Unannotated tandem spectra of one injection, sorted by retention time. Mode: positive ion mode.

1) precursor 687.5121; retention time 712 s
- (75.0260, 1000)
- (117.0731, 161)
- (169.1460, 77)
- (223.7388, 70)
- (233.7984, 85)
- (269.9360, 84)
- (330.2587, 93)
- (492.6819, 112)
- (527.5410, 109)
- (576.7011, 130)

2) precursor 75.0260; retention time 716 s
- (53.8851, 438)
- (58.0653, 1000)
- (61.5883, 501)
- (73.2749, 506)

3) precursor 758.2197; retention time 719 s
- (73.0466, 556)
- (149.0449, 783)
- (167.0555, 145)
- (221.0842, 480)
- (225.0421, 242)
- (239.0949, 133)
- (281.0506, 1000)
- (299.0610, 464)
- (341.0155, 359)
- (359.0283, 214)

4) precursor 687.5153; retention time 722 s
- (75.0261, 1000)
- (89.0412, 52)
- (93.0364, 42)
- (117.0731, 369)
- (226.1801, 155)
- (286.2193, 142)
- (328.2662, 56)

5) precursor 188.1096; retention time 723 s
- (69.0447, 1000)
- (75.0258, 429)
- (77.0217, 75)
- (105.9533, 231)
- (106.9044, 335)
- (145.0594, 313)
- (147.9306, 217)
- (151.9800, 67)
- (169.0967, 66)
- (188.1068, 130)

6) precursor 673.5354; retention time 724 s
- (75.0260, 1000)
- (93.0365, 76)
- (117.0729, 321)
- (286.2196, 218)
- (304.2295, 93)
- (328.2656, 90)

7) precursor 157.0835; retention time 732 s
- (102.0913, 74)
- (135.9539, 51)
- (155.1829, 81)
- (155.1935, 148)
- (157.0833, 1000)

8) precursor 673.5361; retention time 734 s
- (75.0260, 1000)
- (93.0366, 70)
- (117.0729, 328)
- (286.2191, 210)
- (304.2296, 96)
- (328.2662, 108)

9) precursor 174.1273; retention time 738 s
- (52.0516, 48)
- (84.9101, 55)
- (174.1277, 1000)

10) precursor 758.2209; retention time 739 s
- (73.0467, 561)
- (149.0446, 740)
- (221.0840, 617)
- (225.0424, 249)
- (239.0945, 136)
- (281.0506, 1000)
- (285.0091, 151)
- (299.0612, 540)
- (341.0167, 358)
- (359.0279, 218)

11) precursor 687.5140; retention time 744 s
- (75.0260, 1000)
- (93.0365, 89)
- (117.0729, 357)
- (226.1800, 88)
- (286.2192, 106)
- (304.2300, 63)
- (328.2654, 112)

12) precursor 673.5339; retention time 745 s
- (75.0260, 1000)
- (76.9549, 98)
- (93.0363, 57)
- (115.8480, 84)
- (115.8573, 80)
- (117.0728, 339)
- (286.2188, 195)
- (304.2307, 90)
- (328.2664, 71)
- (646.7197, 60)

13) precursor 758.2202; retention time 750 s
- (73.0468, 526)
- (149.0448, 832)
- (221.0842, 544)
- (225.0426, 233)
- (239.0946, 134)
- (281.0508, 1000)
- (299.0614, 555)
- (341.0172, 299)
- (344.9748, 122)
- (359.0275, 231)

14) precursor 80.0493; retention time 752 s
- (51.8979, 30)
- (54.0081, 31)
- (54.8990, 32)
- (76.0350, 54)
- (78.0040, 95)
- (80.0493, 1000)

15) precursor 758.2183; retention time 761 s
- (73.0468, 542)
- (149.0448, 821)
- (221.0842, 512)
- (225.0426, 251)
- (281.0508, 1000)
- (285.0092, 131)
- (299.0613, 561)
- (341.0171, 325)
- (344.9756, 144)
- (359.0275, 228)

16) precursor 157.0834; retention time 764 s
- (50.6100, 25)
- (59.4793, 22)
- (60.4030, 22)
- (76.2966, 27)
- (93.3194, 23)
- (95.8392, 26)
- (96.2220, 28)
- (102.0913, 33)
- (153.3460, 29)
- (157.0833, 1000)

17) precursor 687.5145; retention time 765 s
- (75.0260, 1000)
- (89.0417, 42)
- (93.0365, 52)
- (117.0728, 354)
- (183.1741, 43)
- (226.1790, 104)
- (286.2193, 119)
- (304.2308, 56)
- (328.2650, 75)

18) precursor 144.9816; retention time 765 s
- (62.9291, 163)
- (97.1113, 68)
- (99.9547, 76)
- (100.9356, 65)
- (101.9296, 151)
- (102.9338, 455)
- (103.9554, 1000)
- (104.9923, 435)
- (106.0423, 135)
- (121.9659, 319)

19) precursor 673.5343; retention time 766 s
- (75.0260, 1000)
- (89.0416, 41)
- (93.0365, 70)
- (117.0728, 328)
- (286.2193, 221)
- (304.2299, 97)
- (328.2658, 99)

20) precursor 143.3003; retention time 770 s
- (112.0585, 548)
- (125.8786, 534)
- (125.8871, 501)
- (130.0944, 500)
- (130.1032, 612)
- (133.0263, 1000)
- (136.0585, 958)

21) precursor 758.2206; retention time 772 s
- (73.0468, 595)
- (149.0448, 794)
- (221.0843, 539)
- (225.0428, 255)
- (281.0509, 1000)
- (285.0096, 138)
- (299.0614, 537)
- (341.0172, 355)
- (344.9761, 143)
- (359.0280, 218)

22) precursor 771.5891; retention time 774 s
- (149.0444, 598)
- (150.8270, 107)
- (217.9268, 132)
- (221.0853, 406)
- (225.0432, 156)
- (347.3015, 100)
- (353.6891, 306)
- (360.2368, 1000)
- (366.9680, 289)
- (649.3767, 109)

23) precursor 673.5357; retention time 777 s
- (75.0260, 1000)
- (93.0365, 62)
- (117.0729, 316)
- (286.2190, 185)
- (304.2299, 104)
- (328.2658, 99)

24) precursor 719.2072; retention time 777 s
- (67.0118, 43)
- (75.0259, 1000)
- (97.0009, 55)
- (117.0728, 369)
- (174.9914, 52)
- (196.1697, 295)
- (226.1816, 77)
- (328.2651, 56)
- (572.5793, 64)

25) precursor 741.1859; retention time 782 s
- (73.0467, 637)
- (149.0447, 816)
- (221.0843, 337)
- (225.0426, 209)
- (281.0506, 1000)
- (282.0534, 49)
- (299.0607, 474)
- (341.0170, 280)
- (344.9763, 149)
- (359.0272, 136)

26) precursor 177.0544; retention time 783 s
- (79.8795, 59)
- (120.0804, 106)
- (149.0231, 707)
- (160.0754, 1000)

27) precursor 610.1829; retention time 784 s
- (73.0467, 1000)
- (149.0447, 453)
- (221.0840, 934)
- (239.0950, 173)
- (268.9771, 346)
- (281.0506, 496)
- (285.0091, 833)
- (299.0610, 274)
- (355.0689, 854)
- (356.0700, 129)

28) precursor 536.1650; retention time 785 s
- (73.0467, 131)
- (77.9505, 55)
- (149.0447, 653)
- (217.8716, 67)
- (221.0842, 103)
- (228.9081, 53)
- (281.0515, 1000)
- (282.0515, 97)
- (299.0618, 628)
- (344.9749, 89)

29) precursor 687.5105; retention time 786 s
- (75.0260, 1000)
- (93.0365, 48)
- (117.0730, 317)
- (226.1810, 102)
- (286.2198, 127)

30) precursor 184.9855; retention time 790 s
- (69.0448, 139)
- (75.0260, 146)
- (143.0635, 386)
- (167.0998, 1000)
- (169.0788, 79)

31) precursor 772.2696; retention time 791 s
- (149.0447, 761)
- (167.0555, 120)
- (221.0840, 742)
- (225.0426, 341)
- (239.0944, 203)
- (281.0508, 227)
- (299.0611, 115)
- (328.2660, 108)
- (360.2376, 1000)
- (361.2399, 232)

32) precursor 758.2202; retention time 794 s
- (73.0467, 570)
- (149.0447, 806)
- (221.0840, 504)
- (225.0425, 260)
- (281.0506, 1000)
- (282.0511, 126)
- (299.0612, 502)
- (341.0167, 348)
- (344.9754, 144)
- (359.0276, 204)

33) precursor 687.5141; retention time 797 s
- (75.0260, 1000)
- (93.0366, 48)
- (117.0728, 362)
- (149.0454, 45)
- (226.1806, 77)
- (286.2191, 171)
- (304.2297, 48)
- (328.2631, 50)

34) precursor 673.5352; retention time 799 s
- (75.0260, 1000)
- (89.0416, 41)
- (93.0364, 65)
- (117.0727, 335)
- (286.2189, 207)
- (304.2289, 108)
- (328.2654, 88)

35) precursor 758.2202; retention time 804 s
- (73.0468, 555)
- (149.0448, 756)
- (221.0842, 476)
- (225.0426, 235)
- (281.0508, 1000)
- (299.0613, 493)
- (341.0169, 318)
- (344.9751, 132)
- (355.0691, 128)
- (359.0279, 203)

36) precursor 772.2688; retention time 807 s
- (149.0446, 1000)
- (150.8254, 151)
- (214.8361, 155)
- (217.9309, 195)
- (221.0843, 958)
- (225.0433, 463)
- (239.0954, 175)
- (281.0515, 163)
- (353.6982, 181)
- (360.2372, 836)

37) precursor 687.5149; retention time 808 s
- (75.0260, 1000)
- (117.0729, 370)
- (226.1793, 123)
- (286.2191, 139)
- (304.2296, 58)
- (328.2659, 94)

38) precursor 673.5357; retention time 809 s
- (75.0260, 1000)
- (93.0365, 64)
- (117.0728, 308)
- (286.2192, 222)
- (304.2299, 101)
- (328.2655, 103)

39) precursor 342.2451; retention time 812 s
- (75.0260, 1000)
- (93.0364, 61)
- (109.1010, 45)
- (117.0726, 131)
- (301.1400, 394)

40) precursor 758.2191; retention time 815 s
- (73.0467, 535)
- (149.0448, 792)
- (221.0842, 575)
- (225.0427, 273)
- (281.0507, 1000)
- (285.0098, 126)
- (299.0614, 518)
- (341.0170, 361)
- (344.9753, 138)
- (359.0274, 194)

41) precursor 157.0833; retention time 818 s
- (116.9684, 60)
- (155.1820, 119)
- (155.1931, 202)
- (157.0833, 1000)

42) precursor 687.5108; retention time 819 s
- (75.0260, 1000)
- (89.0415, 42)
- (93.0366, 57)
- (117.0728, 327)
- (226.1806, 132)
- (286.2192, 128)
- (304.2281, 47)
- (328.2649, 69)
- (352.2019, 41)

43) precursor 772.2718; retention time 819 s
- (73.0467, 149)
- (149.0447, 745)
- (209.0109, 146)
- (221.0841, 1000)
- (225.0423, 484)
- (227.0217, 134)
- (239.0944, 279)
- (281.0504, 271)
- (299.0612, 154)
- (360.2372, 636)

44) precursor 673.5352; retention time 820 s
- (75.0260, 1000)
- (89.0417, 42)
- (93.0365, 73)
- (117.0729, 303)
- (286.2194, 193)
- (304.2302, 84)
- (328.2657, 96)

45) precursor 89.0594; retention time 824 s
- (70.0651, 515)
- (72.0441, 1000)
- (72.0806, 311)

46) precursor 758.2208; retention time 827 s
- (73.0467, 593)
- (149.0448, 852)
- (221.0840, 550)
- (225.0424, 264)
- (281.0507, 1000)
- (285.0097, 142)
- (299.0612, 565)
- (341.0169, 334)
- (344.9746, 132)
- (359.0278, 237)

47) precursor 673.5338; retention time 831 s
- (75.0260, 1000)
- (76.9558, 64)
- (93.0365, 77)
- (115.8521, 45)
- (117.0728, 293)
- (286.2192, 198)
- (304.2292, 95)
- (328.2668, 89)

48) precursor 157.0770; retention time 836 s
- (85.8811, 143)
- (134.9121, 211)
- (142.8504, 238)
- (147.9518, 377)
- (155.1870, 1000)
- (155.1979, 405)

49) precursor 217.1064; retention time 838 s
- (83.0491, 86)
- (111.0440, 290)
- (155.0703, 479)
- (173.0805, 369)
- (217.1049, 1000)

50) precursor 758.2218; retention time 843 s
- (73.0466, 471)
- (149.0448, 700)
- (150.8277, 136)
- (221.0842, 494)
- (225.0426, 174)
- (281.0503, 1000)
- (299.0624, 493)
- (341.0190, 355)
- (660.4019, 130)
- (677.1470, 130)

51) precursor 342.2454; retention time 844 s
- (75.0260, 1000)
- (93.0365, 73)
- (117.0730, 181)
- (300.1982, 50)
- (301.1407, 479)

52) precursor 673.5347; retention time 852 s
- (75.0260, 1000)
- (93.0364, 70)
- (117.0729, 315)
- (286.2190, 219)
- (304.2295, 101)
- (328.2660, 100)

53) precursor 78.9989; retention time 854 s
- (53.2081, 186)
- (57.1830, 188)
- (57.1928, 179)
- (57.6047, 230)
- (58.9896, 192)
- (59.3519, 180)
- (61.7193, 186)
- (63.9978, 1000)
- (64.4355, 201)
- (74.9370, 225)

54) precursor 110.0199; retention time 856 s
- (68.9934, 162)
- (71.9401, 301)
- (72.9370, 854)
- (77.9986, 927)
- (78.9988, 556)
- (87.0040, 830)
- (88.0039, 1000)
- (104.0298, 179)
- (105.0628, 170)
- (106.1193, 191)

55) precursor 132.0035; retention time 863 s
- (75.0260, 67)
- (78.9988, 432)
- (79.9965, 212)
- (85.0839, 99)
- (88.0041, 492)
- (89.0018, 268)
- (98.9612, 87)
- (113.9636, 231)
- (115.9639, 1000)
- (117.9593, 502)

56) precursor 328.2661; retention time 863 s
- (75.0260, 1000)
- (98.9841, 161)
- (117.0729, 139)
- (190.8722, 122)
- (208.8828, 177)
- (218.8672, 310)
- (236.8778, 189)
- (246.8622, 557)
- (264.8724, 233)
- (286.2191, 152)

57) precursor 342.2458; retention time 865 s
- (75.0260, 1000)
- (105.0334, 62)
- (117.0731, 85)
- (163.0755, 131)
- (226.1802, 99)
- (235.0652, 66)
- (256.2106, 75)
- (277.9639, 56)
- (279.0558, 93)
- (301.1400, 465)

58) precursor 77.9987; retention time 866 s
- (61.0108, 407)
- (62.9898, 52)
- (63.9978, 1000)
- (64.0615, 57)
- (69.4646, 51)

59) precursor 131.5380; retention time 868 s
- (72.9370, 84)
- (77.9986, 101)
- (78.9988, 82)
- (85.0839, 106)
- (88.0041, 126)
- (113.9635, 1000)
- (115.1539, 524)
- (115.9638, 254)
- (117.9592, 84)
- (127.9791, 100)

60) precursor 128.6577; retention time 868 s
- (55.0544, 49)
- (69.0699, 47)
- (70.9417, 52)
- (77.0009, 129)
- (83.0854, 72)
- (85.0069, 70)
- (86.0063, 87)
- (109.9691, 65)
- (111.9682, 1000)
- (125.9840, 100)

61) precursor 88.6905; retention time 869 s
- (61.0285, 646)
- (70.0650, 1000)
- (72.0442, 297)
- (76.9061, 141)

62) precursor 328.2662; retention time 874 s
- (75.0260, 1000)
- (98.9841, 225)
- (117.0731, 151)
- (190.8725, 210)
- (208.8827, 223)
- (218.8670, 342)
- (236.8778, 237)
- (246.8621, 652)
- (264.8727, 292)
- (286.2202, 135)

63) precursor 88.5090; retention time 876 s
- (61.0284, 692)
- (70.0652, 1000)
- (72.0442, 315)

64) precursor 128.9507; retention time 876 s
- (79.0747, 46)
- (84.0806, 1000)
- (87.9529, 43)
- (111.9681, 108)

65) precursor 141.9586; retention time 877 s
- (56.9650, 82)
- (61.0074, 809)
- (70.0126, 1000)
- (79.0178, 424)
- (86.0256, 41)
- (113.9636, 59)

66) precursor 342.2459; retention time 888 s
- (75.0261, 1000)
- (95.0854, 55)
- (105.0334, 234)
- (117.0732, 85)
- (163.0754, 342)
- (235.0665, 53)
- (256.2087, 89)
- (290.0577, 59)
- (301.1406, 582)
- (316.9038, 55)

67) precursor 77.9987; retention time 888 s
- (61.0108, 396)
- (62.0186, 57)
- (63.9978, 1000)

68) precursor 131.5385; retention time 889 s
- (72.9370, 255)
- (75.0260, 91)
- (77.9987, 104)
- (78.9988, 77)
- (84.0807, 72)
- (85.0840, 218)
- (88.0041, 90)
- (113.9636, 1000)
- (115.9639, 215)
- (127.9792, 90)

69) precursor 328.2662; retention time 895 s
- (75.0260, 1000)
- (98.9841, 415)
- (117.0729, 175)
- (190.8718, 168)
- (208.8828, 211)
- (218.8669, 338)
- (236.8773, 195)
- (246.8618, 580)
- (264.8716, 235)
- (286.2189, 142)

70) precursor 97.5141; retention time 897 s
- (56.9648, 162)
- (72.9369, 1000)
- (77.9985, 249)
- (87.0039, 169)
- (90.1124, 146)
- (90.9476, 212)

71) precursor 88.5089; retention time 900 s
- (61.0285, 1000)
- (70.0649, 989)
- (72.0443, 728)

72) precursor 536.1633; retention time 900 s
- (73.0466, 90)
- (75.0258, 88)
- (93.0277, 69)
- (149.0445, 558)
- (177.9211, 61)
- (221.0843, 94)
- (238.1760, 78)
- (281.0507, 1000)
- (299.0612, 399)
- (316.8309, 72)

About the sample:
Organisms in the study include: Aspergillaceae sp., Meruliaceae sp.
MS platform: Q Exactive Plus
Material: unwetted wood shavings
Extract: 50/50 methanol/water
Dataset: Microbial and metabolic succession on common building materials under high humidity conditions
